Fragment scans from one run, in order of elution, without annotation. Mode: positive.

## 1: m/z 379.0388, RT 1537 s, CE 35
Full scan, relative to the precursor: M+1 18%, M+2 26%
# | m/z (Th) | I
:--- | :--- | :---
1 | 310.135 | 45
2 | 311.017 | 100

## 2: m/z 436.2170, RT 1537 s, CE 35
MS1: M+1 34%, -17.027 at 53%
# | m/z (Th) | I
:--- | :--- | :---
1 | 192.224 | 7
2 | 195.136 | 13
3 | 224.100 | 9
4 | 297.341 | 5
5 | 321.779 | 7
6 | 341.089 | 23
7 | 354.166 | 8
8 | 356.774 | 9
9 | 361.751 | 10
10 | 386.369 | 6
11 | 390.261 | 7
12 | 393.253 | 8
13 | 404.246 | 7
14 | 408.151 | 19
15 | 417.761 | 26
16 | 418.407 | 100
17 | 419.860 | 6
18 | 427.102 | 6

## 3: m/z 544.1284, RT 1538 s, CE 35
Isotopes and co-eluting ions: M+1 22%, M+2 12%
# | m/z (Th) | I
:--- | :--- | :---
1 | 179.117 | 2
2 | 202.111 | 2
3 | 219.055 | 8
4 | 273.071 | 1
5 | 330.157 | 2
6 | 348.087 | 100
7 | 421.970 | 9
8 | 430.038 | 2
9 | 454.024 | 17
10 | 469.986 | 6
11 | 486.103 | 2
12 | 526.070 | 5

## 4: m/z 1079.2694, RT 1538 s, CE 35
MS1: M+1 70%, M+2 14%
# | m/z (Th) | I
:--- | :--- | :---
1 | 395.267 | 24
2 | 616.334 | 42
3 | 616.996 | 31
4 | 827.389 | 72
5 | 921.289 | 53
6 | 964.656 | 27
7 | 1017.294 | 100
8 | 1051.501 | 32

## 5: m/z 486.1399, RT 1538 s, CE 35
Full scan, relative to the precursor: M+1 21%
# | m/z (Th) | I
:--- | :--- | :---
1 | 219.210 | 6
2 | 251.026 | 1
3 | 285.085 | 3
4 | 324.983 | 5
5 | 348.149 | 7
6 | 356.926 | 2
7 | 380.078 | 5
8 | 414.018 | 13
9 | 453.968 | 100
10 | 454.822 | 2
11 | 468.084 | 1
12 | 470.922 | 3

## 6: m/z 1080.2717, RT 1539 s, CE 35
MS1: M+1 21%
# | m/z (Th) | I
:--- | :--- | :---
1 | 455.992 | 14
2 | 463.016 | 48
3 | 547.606 | 6
4 | 605.073 | 6
5 | 777.299 | 19
6 | 800.968 | 35
7 | 806.150 | 22
8 | 837.744 | 100
9 | 855.225 | 32
10 | 877.482 | 7
11 | 1050.297 | 17
12 | 1061.111 | 11
13 | 1061.741 | 17
14 | 1062.453 | 27

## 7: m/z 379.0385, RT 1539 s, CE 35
# | m/z (Th) | I
:--- | :--- | :---
1 | 310.003 | 34
2 | 310.959 | 100

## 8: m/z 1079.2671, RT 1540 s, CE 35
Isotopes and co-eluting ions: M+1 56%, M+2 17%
# | m/z (Th) | I
:--- | :--- | :---
1 | 462.964 | 6
2 | 741.371 | 16
3 | 757.174 | 14
4 | 818.914 | 14
5 | 946.266 | 24
6 | 964.597 | 21
7 | 1050.102 | 21
8 | 1054.745 | 16
9 | 1057.059 | 100
10 | 1060.331 | 10

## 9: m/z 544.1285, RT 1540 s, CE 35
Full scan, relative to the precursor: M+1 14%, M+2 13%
# | m/z (Th) | I
:--- | :--- | :---
1 | 179.111 | 2
2 | 202.075 | 2
3 | 219.141 | 8
4 | 273.040 | 1
5 | 330.214 | 1
6 | 348.143 | 100
7 | 422.040 | 10
8 | 429.985 | 3
9 | 454.029 | 24
10 | 469.997 | 7
11 | 486.015 | 2
12 | 526.036 | 5

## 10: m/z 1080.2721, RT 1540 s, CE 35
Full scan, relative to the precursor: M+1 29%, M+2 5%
# | m/z (Th) | I
:--- | :--- | :---
1 | 329.968 | 32
2 | 828.824 | 95
3 | 837.380 | 100
4 | 907.617 | 24
5 | 917.937 | 23
6 | 925.511 | 73
7 | 930.354 | 100
8 | 1036.625 | 43
9 | 1061.372 | 10
10 | 1066.656 | 28

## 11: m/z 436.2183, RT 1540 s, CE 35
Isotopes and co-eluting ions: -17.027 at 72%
# | m/z (Th) | I
:--- | :--- | :---
1 | 195.240 | 14
2 | 230.047 | 8
3 | 241.251 | 9
4 | 275.725 | 16
5 | 279.218 | 13
6 | 341.101 | 41
7 | 347.031 | 11
8 | 358.895 | 26
9 | 381.315 | 21
10 | 389.997 | 10
11 | 391.003 | 12
12 | 392.305 | 9
13 | 395.242 | 11
14 | 396.349 | 14
15 | 404.068 | 13
16 | 409.251 | 14
17 | 418.264 | 100
18 | 420.071 | 13

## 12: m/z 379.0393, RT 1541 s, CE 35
# | m/z (Th) | I
:--- | :--- | :---
1 | 309.948 | 31
2 | 310.942 | 100

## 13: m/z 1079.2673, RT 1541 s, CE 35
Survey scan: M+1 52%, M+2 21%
# | m/z (Th) | I
:--- | :--- | :---
1 | 445.110 | 25
2 | 449.540 | 25
3 | 463.127 | 62
4 | 717.270 | 11
5 | 810.319 | 20
6 | 864.778 | 100
7 | 896.318 | 6
8 | 914.810 | 21
9 | 916.150 | 53
10 | 916.764 | 42
11 | 937.067 | 62
12 | 942.160 | 22
13 | 1020.009 | 15
14 | 1035.308 | 26
15 | 1045.257 | 46
16 | 1063.112 | 69
17 | 1064.244 | 59

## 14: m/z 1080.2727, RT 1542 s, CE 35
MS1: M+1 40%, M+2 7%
# | m/z (Th) | I
:--- | :--- | :---
1 | 455.247 | 29
2 | 617.358 | 38
3 | 640.265 | 30
4 | 673.193 | 13
5 | 685.247 | 20
6 | 870.624 | 42
7 | 894.120 | 50
8 | 895.052 | 100
9 | 900.174 | 34
10 | 993.077 | 37
11 | 1035.159 | 27
12 | 1052.354 | 21

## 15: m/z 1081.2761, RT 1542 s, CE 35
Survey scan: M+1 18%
# | m/z (Th) | I
:--- | :--- | :---
1 | 505.373 | 31
2 | 633.060 | 18
3 | 745.224 | 15
4 | 757.317 | 21
5 | 783.303 | 10
6 | 910.018 | 18
7 | 918.340 | 100
8 | 933.719 | 12
9 | 950.320 | 7
10 | 967.568 | 37
11 | 980.900 | 8
12 | 999.260 | 75
13 | 1021.127 | 31
14 | 1036.785 | 27
15 | 1041.439 | 53

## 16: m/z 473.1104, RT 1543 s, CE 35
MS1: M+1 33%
# | m/z (Th) | I
:--- | :--- | :---
1 | 259.006 | 1
2 | 267.168 | 9
3 | 279.218 | 1
4 | 309.134 | 2
5 | 327.038 | 2
6 | 338.944 | 2
7 | 369.121 | 7
8 | 385.038 | 3
9 | 387.010 | 46
10 | 393.153 | 2
11 | 411.130 | 26
12 | 428.952 | 100
13 | 455.084 | 2
14 | 457.061 | 1

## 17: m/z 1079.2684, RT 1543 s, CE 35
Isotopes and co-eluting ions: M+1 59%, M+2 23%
# | m/z (Th) | I
:--- | :--- | :---
1 | 451.041 | 19
2 | 463.012 | 28
3 | 487.184 | 100
4 | 739.843 | 19
5 | 916.299 | 65
6 | 996.940 | 34
7 | 1027.203 | 30
8 | 1051.573 | 48

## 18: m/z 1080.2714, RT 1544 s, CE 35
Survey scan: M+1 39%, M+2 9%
# | m/z (Th) | I
:--- | :--- | :---
1 | 338.979 | 22
2 | 462.831 | 38
3 | 554.428 | 18
4 | 611.445 | 33
5 | 625.217 | 14
6 | 655.352 | 29
7 | 700.263 | 32
8 | 740.384 | 33
9 | 747.265 | 100
10 | 753.078 | 28
11 | 764.511 | 14
12 | 916.605 | 30
13 | 917.247 | 11
14 | 991.665 | 33
15 | 1050.317 | 34
16 | 1059.179 | 35
17 | 1061.544 | 61
18 | 1062.444 | 28

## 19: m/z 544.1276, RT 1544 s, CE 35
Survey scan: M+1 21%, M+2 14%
# | m/z (Th) | I
:--- | :--- | :---
1 | 179.134 | 2
2 | 202.116 | 2
3 | 219.100 | 8
4 | 348.101 | 100
5 | 422.025 | 8
6 | 429.982 | 3
7 | 454.037 | 25
8 | 470.056 | 5
9 | 486.051 | 2
10 | 525.933 | 10

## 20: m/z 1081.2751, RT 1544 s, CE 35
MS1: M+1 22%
# | m/z (Th) | I
:--- | :--- | :---
1 | 609.328 | 25
2 | 814.629 | 56
3 | 911.266 | 44
4 | 1006.357 | 36
5 | 1010.355 | 29
6 | 1050.032 | 100
7 | 1063.449 | 71

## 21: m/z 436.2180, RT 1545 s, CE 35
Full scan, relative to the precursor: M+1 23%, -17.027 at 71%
# | m/z (Th) | I
:--- | :--- | :---
1 | 194.978 | 100
2 | 216.936 | 30
3 | 277.280 | 26
4 | 314.022 | 30
5 | 341.099 | 83
6 | 350.009 | 27
7 | 378.268 | 39
8 | 380.718 | 28
9 | 389.962 | 47
10 | 390.969 | 49
11 | 392.141 | 35
12 | 393.277 | 41
13 | 394.968 | 26
14 | 404.208 | 29
15 | 417.974 | 51
16 | 419.204 | 55
17 | 421.358 | 77
18 | 423.405 | 48

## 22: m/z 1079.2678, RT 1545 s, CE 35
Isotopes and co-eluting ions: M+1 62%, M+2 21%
# | m/z (Th) | I
:--- | :--- | :---
1 | 328.944 | 71
2 | 455.325 | 37
3 | 462.980 | 49
4 | 690.191 | 35
5 | 774.330 | 15
6 | 887.751 | 100
7 | 916.628 | 33
8 | 1033.255 | 18
9 | 1043.719 | 59

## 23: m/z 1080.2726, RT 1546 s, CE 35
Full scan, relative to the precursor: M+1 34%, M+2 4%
# | m/z (Th) | I
:--- | :--- | :---
1 | 365.323 | 14
2 | 412.249 | 43
3 | 464.239 | 64
4 | 502.995 | 66
5 | 683.880 | 72
6 | 706.311 | 28
7 | 828.847 | 100
8 | 834.474 | 40
9 | 838.153 | 46
10 | 916.768 | 45
11 | 995.941 | 55
12 | 1004.671 | 33
13 | 1036.387 | 61
14 | 1062.054 | 48

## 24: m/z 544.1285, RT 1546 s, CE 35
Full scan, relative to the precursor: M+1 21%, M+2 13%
# | m/z (Th) | I
:--- | :--- | :---
1 | 170.128 | 1
2 | 179.033 | 3
3 | 202.163 | 2
4 | 219.174 | 8
5 | 273.186 | 1
6 | 330.079 | 1
7 | 348.073 | 100
8 | 421.949 | 9
9 | 430.110 | 1
10 | 453.987 | 16
11 | 470.167 | 2
12 | 486.025 | 2
13 | 525.906 | 9

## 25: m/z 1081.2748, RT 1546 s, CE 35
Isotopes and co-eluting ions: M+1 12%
# | m/z (Th) | I
:--- | :--- | :---
1 | 718.456 | 100
2 | 756.217 | 13
3 | 818.193 | 36
4 | 835.221 | 50
5 | 897.366 | 45
6 | 942.290 | 12
7 | 943.771 | 45
8 | 946.235 | 20
9 | 947.323 | 19
10 | 990.955 | 20
11 | 1034.703 | 32
12 | 1054.621 | 6
13 | 1058.907 | 72

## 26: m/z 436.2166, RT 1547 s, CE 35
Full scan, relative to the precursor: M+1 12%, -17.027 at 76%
# | m/z (Th) | I
:--- | :--- | :---
1 | 195.197 | 60
2 | 283.963 | 18
3 | 303.894 | 19
4 | 322.134 | 18
5 | 329.671 | 24
6 | 341.141 | 51
7 | 355.203 | 51
8 | 386.120 | 19
9 | 390.045 | 41
10 | 391.011 | 44
11 | 392.103 | 52
12 | 400.908 | 15
13 | 403.491 | 20
14 | 404.220 | 21
15 | 416.995 | 42
16 | 418.220 | 100
17 | 420.093 | 44
18 | 421.171 | 42

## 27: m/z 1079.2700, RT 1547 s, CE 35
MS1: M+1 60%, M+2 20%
# | m/z (Th) | I
:--- | :--- | :---
1 | 455.436 | 17
2 | 463.532 | 9
3 | 560.400 | 21
4 | 760.472 | 9
5 | 810.680 | 44
6 | 858.235 | 58
7 | 898.908 | 16
8 | 917.168 | 100
9 | 1048.951 | 21
10 | 1060.417 | 32

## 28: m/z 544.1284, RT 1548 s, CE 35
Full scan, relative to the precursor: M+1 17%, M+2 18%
# | m/z (Th) | I
:--- | :--- | :---
1 | 179.121 | 2
2 | 202.097 | 2
3 | 219.150 | 8
4 | 273.152 | 1
5 | 330.114 | 1
6 | 348.137 | 100
7 | 421.974 | 9
8 | 429.989 | 1
9 | 454.037 | 13
10 | 470.051 | 1
11 | 486.121 | 3
12 | 525.918 | 6

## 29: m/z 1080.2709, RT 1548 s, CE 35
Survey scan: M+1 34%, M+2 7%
# | m/z (Th) | I
:--- | :--- | :---
1 | 667.537 | 31
2 | 779.382 | 34
3 | 844.314 | 76
4 | 891.469 | 100
5 | 1014.908 | 51
6 | 1047.002 | 59

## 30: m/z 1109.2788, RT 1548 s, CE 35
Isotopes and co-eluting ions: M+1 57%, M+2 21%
# | m/z (Th) | I
:--- | :--- | :---
1 | 485.025 | 6
2 | 505.212 | 5
3 | 747.527 | 8
4 | 762.868 | 3
5 | 787.466 | 14
6 | 829.333 | 5
7 | 838.687 | 26
8 | 878.002 | 7
9 | 977.733 | 8
10 | 1010.840 | 16
11 | 1011.479 | 63
12 | 1051.565 | 100
13 | 1055.562 | 3
14 | 1066.008 | 17
15 | 1076.855 | 4
16 | 1091.471 | 30

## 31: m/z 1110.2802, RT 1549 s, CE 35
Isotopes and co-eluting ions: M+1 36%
# | m/z (Th) | I
:--- | :--- | :---
1 | 462.946 | 6
2 | 507.145 | 6
3 | 647.059 | 9
4 | 771.294 | 20
5 | 853.898 | 10
6 | 946.204 | 15
7 | 947.998 | 6
8 | 980.544 | 10
9 | 997.083 | 11
10 | 1022.566 | 20
11 | 1051.210 | 31
12 | 1051.814 | 100
13 | 1052.617 | 21
14 | 1060.926 | 27
15 | 1068.855 | 35
16 | 1091.228 | 12
17 | 1091.912 | 36
18 | 1096.023 | 10

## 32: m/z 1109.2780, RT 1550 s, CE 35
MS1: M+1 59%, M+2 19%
# | m/z (Th) | I
:--- | :--- | :---
1 | 355.021 | 11
2 | 461.306 | 10
3 | 589.928 | 5
4 | 629.161 | 3
5 | 677.251 | 7
6 | 877.727 | 13
7 | 879.140 | 4
8 | 913.837 | 6
9 | 946.231 | 6
10 | 947.679 | 4
11 | 979.442 | 7
12 | 980.647 | 19
13 | 994.457 | 9
14 | 1051.495 | 100
15 | 1078.667 | 4
16 | 1086.991 | 7
17 | 1091.477 | 14
18 | 1103.187 | 12

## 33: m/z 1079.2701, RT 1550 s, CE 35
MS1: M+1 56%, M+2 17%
# | m/z (Th) | I
:--- | :--- | :---
1 | 522.490 | 100
2 | 702.628 | 21
3 | 723.372 | 10
4 | 810.525 | 29
5 | 855.239 | 27
6 | 903.248 | 33
7 | 944.174 | 52
8 | 1064.142 | 6

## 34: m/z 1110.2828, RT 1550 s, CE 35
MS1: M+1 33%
# | m/z (Th) | I
:--- | :--- | :---
1 | 463.126 | 26
2 | 527.416 | 12
3 | 570.244 | 19
4 | 602.024 | 10
5 | 606.052 | 11
6 | 676.025 | 20
7 | 808.151 | 11
8 | 880.270 | 8
9 | 975.165 | 19
10 | 979.507 | 8
11 | 980.440 | 17
12 | 1025.668 | 16
13 | 1051.473 | 100
14 | 1052.561 | 66
15 | 1081.830 | 12
16 | 1090.922 | 25
17 | 1091.930 | 23
18 | 1092.787 | 11

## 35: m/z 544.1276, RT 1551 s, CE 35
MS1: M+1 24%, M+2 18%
# | m/z (Th) | I
:--- | :--- | :---
1 | 170.082 | 1
2 | 179.122 | 2
3 | 202.032 | 1
4 | 219.035 | 7
5 | 273.097 | 1
6 | 330.108 | 2
7 | 348.104 | 100
8 | 422.003 | 11
9 | 454.015 | 14
10 | 470.097 | 1
11 | 486.022 | 3
12 | 525.978 | 6

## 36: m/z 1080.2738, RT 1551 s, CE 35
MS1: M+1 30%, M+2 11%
# | m/z (Th) | I
:--- | :--- | :---
1 | 675.201 | 59
2 | 904.351 | 69
3 | 918.585 | 54
4 | 991.566 | 28
5 | 1015.068 | 21
6 | 1019.775 | 32
7 | 1046.028 | 37
8 | 1057.951 | 100

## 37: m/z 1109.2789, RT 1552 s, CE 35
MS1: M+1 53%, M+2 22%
# | m/z (Th) | I
:--- | :--- | :---
1 | 365.047 | 7
2 | 487.179 | 13
3 | 565.166 | 26
4 | 682.169 | 10
5 | 837.970 | 38
6 | 875.834 | 18
7 | 888.393 | 28
8 | 946.906 | 10
9 | 963.490 | 10
10 | 980.691 | 49
11 | 1027.401 | 32
12 | 1051.588 | 100
13 | 1072.235 | 6
14 | 1088.460 | 12
15 | 1090.482 | 31
16 | 1091.606 | 26
17 | 1094.717 | 22

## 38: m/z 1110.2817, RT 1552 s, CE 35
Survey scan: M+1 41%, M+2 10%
# | m/z (Th) | I
:--- | :--- | :---
1 | 428.360 | 9
2 | 485.840 | 6
3 | 506.834 | 58
4 | 512.961 | 13
5 | 521.271 | 9
6 | 542.817 | 13
7 | 794.354 | 25
8 | 884.565 | 15
9 | 961.706 | 39
10 | 1002.388 | 22
11 | 1038.811 | 40
12 | 1042.919 | 39
13 | 1047.577 | 33
14 | 1051.351 | 100
15 | 1052.659 | 57
16 | 1081.803 | 41
17 | 1091.525 | 86

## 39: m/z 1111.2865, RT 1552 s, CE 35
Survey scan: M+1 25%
# | m/z (Th) | I
:--- | :--- | :---
1 | 609.151 | 35
2 | 868.666 | 20
3 | 899.648 | 15
4 | 905.807 | 14
5 | 933.706 | 18
6 | 1016.726 | 20
7 | 1022.149 | 34
8 | 1052.473 | 16
9 | 1053.190 | 9
10 | 1053.912 | 63
11 | 1093.148 | 100

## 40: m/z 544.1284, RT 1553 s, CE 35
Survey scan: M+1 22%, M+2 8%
# | m/z (Th) | I
:--- | :--- | :---
1 | 170.114 | 1
2 | 179.109 | 2
3 | 202.099 | 2
4 | 219.124 | 9
5 | 330.085 | 2
6 | 348.113 | 100
7 | 422.046 | 21
8 | 453.415 | 1
9 | 454.087 | 15
10 | 470.100 | 2
11 | 485.671 | 1
12 | 486.279 | 2
13 | 497.945 | 1
14 | 525.231 | 1
15 | 525.914 | 10

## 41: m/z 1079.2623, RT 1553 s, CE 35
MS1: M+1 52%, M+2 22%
# | m/z (Th) | I
:--- | :--- | :---
1 | 354.348 | 44
2 | 410.269 | 14
3 | 845.578 | 42
4 | 899.473 | 52
5 | 994.270 | 17
6 | 1020.445 | 70
7 | 1053.506 | 100
8 | 1057.159 | 65

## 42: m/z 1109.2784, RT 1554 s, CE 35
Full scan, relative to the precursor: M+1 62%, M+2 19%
# | m/z (Th) | I
:--- | :--- | :---
1 | 484.789 | 14
2 | 809.733 | 16
3 | 867.050 | 8
4 | 884.689 | 17
5 | 899.170 | 5
6 | 937.562 | 18
7 | 945.044 | 8
8 | 947.720 | 19
9 | 980.525 | 10
10 | 1050.560 | 14
11 | 1051.789 | 100
12 | 1055.432 | 10
13 | 1082.154 | 23
14 | 1091.275 | 5

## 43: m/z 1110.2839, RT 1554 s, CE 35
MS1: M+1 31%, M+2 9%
# | m/z (Th) | I
:--- | :--- | :---
1 | 312.100 | 7
2 | 462.732 | 10
3 | 463.438 | 23
4 | 485.357 | 9
5 | 681.634 | 8
6 | 734.285 | 7
7 | 771.571 | 10
8 | 838.140 | 25
9 | 917.687 | 18
10 | 932.866 | 20
11 | 981.558 | 29
12 | 986.918 | 24
13 | 994.539 | 9
14 | 1024.585 | 14
15 | 1051.821 | 100
16 | 1052.806 | 43
17 | 1081.815 | 25
18 | 1091.856 | 85

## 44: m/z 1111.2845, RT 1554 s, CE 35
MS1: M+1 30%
# | m/z (Th) | I
:--- | :--- | :---
1 | 626.159 | 10
2 | 665.795 | 7
3 | 712.289 | 13
4 | 839.403 | 16
5 | 907.180 | 42
6 | 915.171 | 14
7 | 947.252 | 77
8 | 978.320 | 17
9 | 1009.162 | 92
10 | 1052.546 | 100
11 | 1053.715 | 64

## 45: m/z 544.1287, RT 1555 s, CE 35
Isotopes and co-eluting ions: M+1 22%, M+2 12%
# | m/z (Th) | I
:--- | :--- | :---
1 | 179.114 | 3
2 | 202.164 | 2
3 | 219.113 | 8
4 | 330.120 | 2
5 | 348.071 | 100
6 | 422.022 | 35
7 | 453.991 | 14
8 | 470.050 | 2
9 | 485.926 | 2
10 | 497.904 | 2
11 | 499.046 | 2
12 | 525.866 | 25

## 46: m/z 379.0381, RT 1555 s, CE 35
# | m/z (Th) | I
:--- | :--- | :---
1 | 310.001 | 32
2 | 310.994 | 100

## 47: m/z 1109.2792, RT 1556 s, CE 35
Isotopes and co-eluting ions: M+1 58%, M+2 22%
# | m/z (Th) | I
:--- | :--- | :---
1 | 462.749 | 46
2 | 494.330 | 11
3 | 593.483 | 38
4 | 652.887 | 21
5 | 786.444 | 55
6 | 809.618 | 29
7 | 837.564 | 23
8 | 838.757 | 36
9 | 890.210 | 35
10 | 930.529 | 25
11 | 979.888 | 17
12 | 1022.759 | 17
13 | 1023.920 | 54
14 | 1033.187 | 54
15 | 1050.732 | 67
16 | 1051.523 | 100
17 | 1062.553 | 37
18 | 1091.149 | 15

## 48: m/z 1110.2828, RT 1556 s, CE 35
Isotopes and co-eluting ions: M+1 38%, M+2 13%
# | m/z (Th) | I
:--- | :--- | :---
1 | 463.481 | 26
2 | 624.234 | 35
3 | 647.449 | 38
4 | 681.899 | 69
5 | 804.062 | 36
6 | 805.168 | 26
7 | 837.944 | 32
8 | 882.576 | 34
9 | 929.192 | 57
10 | 947.242 | 27
11 | 980.646 | 42
12 | 1051.457 | 96
13 | 1052.914 | 34
14 | 1074.188 | 79
15 | 1081.395 | 22
16 | 1083.953 | 49
17 | 1091.879 | 100
18 | 1092.679 | 41

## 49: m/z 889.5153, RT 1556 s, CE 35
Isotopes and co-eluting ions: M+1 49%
# | m/z (Th) | I
:--- | :--- | :---
1 | 462.080 | 37
2 | 500.962 | 24
3 | 581.086 | 39
4 | 690.883 | 14
5 | 713.192 | 100
6 | 715.392 | 37
7 | 727.385 | 21
8 | 743.220 | 99
9 | 758.187 | 19
10 | 789.810 | 18
11 | 799.417 | 33
12 | 820.295 | 43
13 | 830.467 | 31
14 | 839.317 | 18
15 | 844.032 | 14
16 | 850.729 | 25
17 | 861.958 | 41
18 | 871.370 | 53

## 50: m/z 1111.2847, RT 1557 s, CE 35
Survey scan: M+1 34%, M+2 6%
# | m/z (Th) | I
:--- | :--- | :---
1 | 363.066 | 29
2 | 391.306 | 40
3 | 408.496 | 10
4 | 414.162 | 18
5 | 608.068 | 24
6 | 811.486 | 43
7 | 829.573 | 9
8 | 909.292 | 33
9 | 1030.569 | 10
10 | 1052.549 | 54
11 | 1053.785 | 17
12 | 1092.716 | 100

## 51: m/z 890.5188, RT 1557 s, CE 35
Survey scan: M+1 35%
# | m/z (Th) | I
:--- | :--- | :---
1 | 287.176 | 24
2 | 588.374 | 22
3 | 609.565 | 31
4 | 706.124 | 19
5 | 711.123 | 24
6 | 734.237 | 20
7 | 743.888 | 24
8 | 746.387 | 22
9 | 760.382 | 24
10 | 781.115 | 35
11 | 808.247 | 21
12 | 816.834 | 100
13 | 830.388 | 20
14 | 837.260 | 24
15 | 841.246 | 42
16 | 845.886 | 28
17 | 872.443 | 26
18 | 873.664 | 25

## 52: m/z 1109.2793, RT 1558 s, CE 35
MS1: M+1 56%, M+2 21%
# | m/z (Th) | I
:--- | :--- | :---
1 | 484.796 | 16
2 | 531.541 | 13
3 | 690.270 | 5
4 | 783.640 | 16
5 | 880.053 | 16
6 | 961.982 | 33
7 | 1051.563 | 100
8 | 1080.901 | 18
9 | 1081.590 | 23
10 | 1090.768 | 16
11 | 1091.598 | 65

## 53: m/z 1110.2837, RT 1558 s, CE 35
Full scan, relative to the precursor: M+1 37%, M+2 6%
# | m/z (Th) | I
:--- | :--- | :---
1 | 433.235 | 39
2 | 459.341 | 27
3 | 723.834 | 43
4 | 762.678 | 21
5 | 764.958 | 21
6 | 815.047 | 42
7 | 828.877 | 23
8 | 875.256 | 52
9 | 877.921 | 42
10 | 911.424 | 21
11 | 1038.516 | 52
12 | 1051.717 | 100
13 | 1052.701 | 71
14 | 1054.586 | 24
15 | 1071.151 | 75
16 | 1089.999 | 22
17 | 1092.065 | 38
18 | 1101.406 | 36

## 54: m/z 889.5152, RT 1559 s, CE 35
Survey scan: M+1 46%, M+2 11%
# | m/z (Th) | I
:--- | :--- | :---
1 | 271.076 | 100
2 | 399.278 | 90
3 | 401.243 | 83
4 | 426.866 | 55
5 | 437.491 | 38
6 | 456.244 | 44
7 | 567.634 | 69
8 | 636.448 | 80
9 | 660.492 | 47
10 | 679.475 | 56
11 | 708.451 | 44
12 | 742.573 | 38
13 | 744.288 | 94
14 | 757.214 | 44
15 | 759.908 | 57
16 | 776.149 | 76
17 | 836.030 | 69
18 | 861.949 | 92

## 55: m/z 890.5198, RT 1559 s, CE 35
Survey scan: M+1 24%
# | m/z (Th) | I
:--- | :--- | :---
1 | 609.279 | 21
2 | 659.188 | 43
3 | 700.019 | 19
4 | 710.420 | 26
5 | 736.329 | 100
6 | 746.187 | 53
7 | 751.912 | 53
8 | 760.298 | 32
9 | 781.010 | 18
10 | 801.865 | 68
11 | 808.476 | 37
12 | 816.844 | 36
13 | 845.264 | 25
14 | 853.944 | 17
15 | 855.706 | 14
16 | 868.500 | 36
17 | 872.343 | 61
18 | 874.265 | 50

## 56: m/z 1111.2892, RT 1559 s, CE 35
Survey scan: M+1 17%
# | m/z (Th) | I
:--- | :--- | :---
1 | 560.077 | 11
2 | 808.204 | 30
3 | 812.844 | 23
4 | 839.769 | 11
5 | 891.287 | 13
6 | 947.054 | 18
7 | 959.330 | 26
8 | 1022.397 | 42
9 | 1052.482 | 100
10 | 1053.400 | 38
11 | 1092.446 | 7
12 | 1093.654 | 23
13 | 1095.438 | 11

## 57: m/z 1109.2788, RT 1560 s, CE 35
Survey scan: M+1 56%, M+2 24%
# | m/z (Th) | I
:--- | :--- | :---
1 | 413.192 | 8
2 | 520.167 | 7
3 | 730.348 | 8
4 | 766.841 | 20
5 | 770.702 | 21
6 | 806.339 | 6
7 | 837.457 | 25
8 | 910.458 | 8
9 | 929.359 | 2
10 | 947.307 | 14
11 | 979.752 | 10
12 | 980.381 | 3
13 | 1051.090 | 14
14 | 1051.694 | 100
15 | 1059.265 | 2
16 | 1076.491 | 3
17 | 1081.283 | 24
18 | 1091.793 | 19

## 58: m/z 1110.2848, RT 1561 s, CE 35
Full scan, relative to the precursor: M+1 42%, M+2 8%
# | m/z (Th) | I
:--- | :--- | :---
1 | 362.296 | 16
2 | 778.192 | 9
3 | 787.395 | 24
4 | 796.182 | 11
5 | 916.318 | 17
6 | 918.124 | 12
7 | 946.307 | 18
8 | 977.717 | 15
9 | 980.468 | 14
10 | 981.464 | 14
11 | 1039.775 | 11
12 | 1051.678 | 100
13 | 1052.504 | 10
14 | 1079.590 | 18
15 | 1081.246 | 90
16 | 1082.879 | 27
17 | 1091.449 | 56
18 | 1095.035 | 5

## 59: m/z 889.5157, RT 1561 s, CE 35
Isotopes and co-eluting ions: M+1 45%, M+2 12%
# | m/z (Th) | I
:--- | :--- | :---
1 | 313.083 | 24
2 | 323.364 | 36
3 | 427.238 | 100
4 | 428.968 | 57
5 | 471.222 | 64
6 | 517.936 | 40
7 | 562.414 | 25
8 | 640.653 | 20
9 | 674.807 | 32
10 | 701.097 | 89
11 | 720.663 | 42
12 | 779.882 | 21
13 | 829.310 | 31
14 | 842.717 | 23
15 | 850.049 | 65
16 | 852.047 | 86
17 | 853.279 | 30
18 | 870.419 | 21

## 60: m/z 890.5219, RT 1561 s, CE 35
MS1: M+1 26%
# | m/z (Th) | I
:--- | :--- | :---
1 | 385.288 | 37
2 | 386.218 | 16
3 | 428.095 | 98
4 | 451.174 | 18
5 | 462.417 | 18
6 | 471.096 | 20
7 | 471.942 | 100
8 | 578.972 | 38
9 | 626.419 | 16
10 | 720.105 | 29
11 | 760.501 | 18
12 | 773.859 | 24
13 | 801.882 | 93
14 | 816.907 | 22
15 | 836.995 | 47
16 | 858.402 | 39
17 | 872.005 | 16
18 | 873.922 | 50

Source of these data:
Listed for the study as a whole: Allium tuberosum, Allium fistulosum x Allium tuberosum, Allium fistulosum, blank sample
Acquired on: LTQ-FT (Thermo Fisher Scientific)
Sample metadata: cultivar: Nissatonegi; organism: Allium fistulosum; tissue: leaf
Dataset: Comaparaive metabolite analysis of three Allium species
